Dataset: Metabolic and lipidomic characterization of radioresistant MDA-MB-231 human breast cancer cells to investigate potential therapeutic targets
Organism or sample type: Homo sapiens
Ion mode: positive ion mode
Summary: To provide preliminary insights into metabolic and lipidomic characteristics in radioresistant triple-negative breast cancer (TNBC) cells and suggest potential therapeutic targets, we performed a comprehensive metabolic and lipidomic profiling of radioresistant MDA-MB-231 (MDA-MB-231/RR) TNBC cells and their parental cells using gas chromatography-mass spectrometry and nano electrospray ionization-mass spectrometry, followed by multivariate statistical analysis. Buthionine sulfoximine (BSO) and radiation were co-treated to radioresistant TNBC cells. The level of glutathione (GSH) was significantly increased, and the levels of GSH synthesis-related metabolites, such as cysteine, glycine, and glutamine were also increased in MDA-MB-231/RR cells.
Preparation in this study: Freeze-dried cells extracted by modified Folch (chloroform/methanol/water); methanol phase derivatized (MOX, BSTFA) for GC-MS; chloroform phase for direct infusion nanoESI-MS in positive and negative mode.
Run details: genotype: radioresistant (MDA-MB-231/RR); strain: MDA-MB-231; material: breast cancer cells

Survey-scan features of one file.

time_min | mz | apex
1.04 | 575.8 | 2.4e4
1.04 | 562.7 | 2.3e4
1.04 | 537.3 | 2.2e4
1.04 | 799.9 | 4.0e4
1.04 | 628.9 | 2.5e4
1.04 | 632.9 | 2.3e4
1.04 | 810.2 | 2.2e4
1.04 | 586.1 | 2.8e4
1.04 | 687.1 | 2.5e4
1.04 | 777.4 | 2.4e4
1.04 | 821.9 | 2.2e4
1.04 | 688.2 | 2.0e4
1.04 | 842.7 | 2.0e4
1.04 | 1009.6 | 4.1e4
1.04 | 796.7 | 3.0e4
1.04 | 703.1 | 2.3e4
1.05 | 627.1 | 3.0e4
1.05 | 677.0 | 2.9e4
1.05 | 828.2 | 2.2e4
1.05 | 768.5 | 2.2e4
1.05 | 630.7 | 2.2e4
1.05 | 758.6 | 4.1e4
1.05 | 817.6 | 2.7e4
1.05 | 822.2 | 2.5e4
1.05 | 778.2 | 2.3e4
1.05 | 718.2 | 2.1e4
1.05 | 775.9 | 2.1e4
1.05 | 830.9 | 2.0e4
1.05 | 815.9 | 4.0e4
1.05 | 785.2 | 3.7e4
1.05 | 609.4 | 3.5e4
1.05 | 625.2 | 3.2e4
1.05 | 762.1 | 3.2e4
1.05 | 795.6 | 2.9e4
1.05 | 797.4 | 2.7e4
1.05 | 833.0 | 2.7e4
1.05 | 586.2 | 2.7e4
1.05 | 704.5 | 2.4e4
1.05 | 792.8 | 2.3e4
1.05 | 816.2 | 3.9e4
1.05 | 593.6 | 3.6e4
1.05 | 590.7 | 3.2e4
1.05 | 612.4 | 3.0e4
1.05 | 796.9 | 2.3e4
1.05 | 587.0 | 2.2e4
1.05 | 744.5 | 2.0e4
1.05 | 613.1 | 2.9e4
1.05 | 834.4 | 2.8e4
1.05 | 721.3 | 2.5e4
1.06 | 798.8 | 3.3e4
1.06 | 793.1 | 2.0e4
1.06 | 804.8 | 3.8e4
1.06 | 625.0 | 3.6e4
1.06 | 833.0 | 3.4e4
1.06 | 703.5 | 3.1e4
1.06 | 825.2 | 2.7e4
1.06 | 1169.3 | 2.4e4
1.06 | 897.1 | 2.0e4
1.06 | 734.5 | 2.8e4
1.06 | 810.7 | 2.5e4
1.06 | 795.7 | 2.5e4
1.06 | 623.6 | 2.2e4
1.06 | 641.8 | 2.0e4
1.06 | 706.4 | 2.0e4
1.06 | 584.7 | 3.2e4
1.06 | 746.5 | 3.0e4
1.06 | 1036.7 | 2.9e4
1.06 | 769.4 | 2.4e4
1.06 | 830.7 | 2.3e4
1.06 | 575.6 | 2.2e4
1.06 | 1041.9 | 2.1e4
1.06 | 531.8 | 2.0e4
1.06 | 832.1 | 3.2e4
1.06 | 721.0 | 3.1e4
1.06 | 792.3 | 2.4e4
1.06 | 641.2 | 2.4e4
1.06 | 706.5 | 2.3e4
1.06 | 703.9 | 2.1e4
1.07 | 814.8 | 2.9e4
1.07 | 686.6 | 2.0e4
1.07 | 764.3 | 2.0e4
1.07 | 783.6 | 2.7e4
1.07 | 616.0 | 2.1e4
1.07 | 656.8 | 2.0e4
1.07 | 580.8 | 2.0e4
1.07 | 784.7 | 3.6e4
1.07 | 685.0 | 2.4e4
1.07 | 774.6 | 2.8e4
1.07 | 748.5 | 2.4e4
1.07 | 829.0 | 2.2e4
1.07 | 1168.2 | 2.2e4
1.07 | 551.1 | 2.0e4
1.08 | 586.4 | 2.7e4
1.08 | 790.3 | 2.6e4
1.08 | 688.0 | 2.2e4
1.08 | 504.6 | 2.2e4
1.08 | 628.0 | 2.1e4
1.08 | 582.8 | 2.0e4
1.08 | 577.9 | 3.3e4
1.08 | 805.8 | 2.2e4
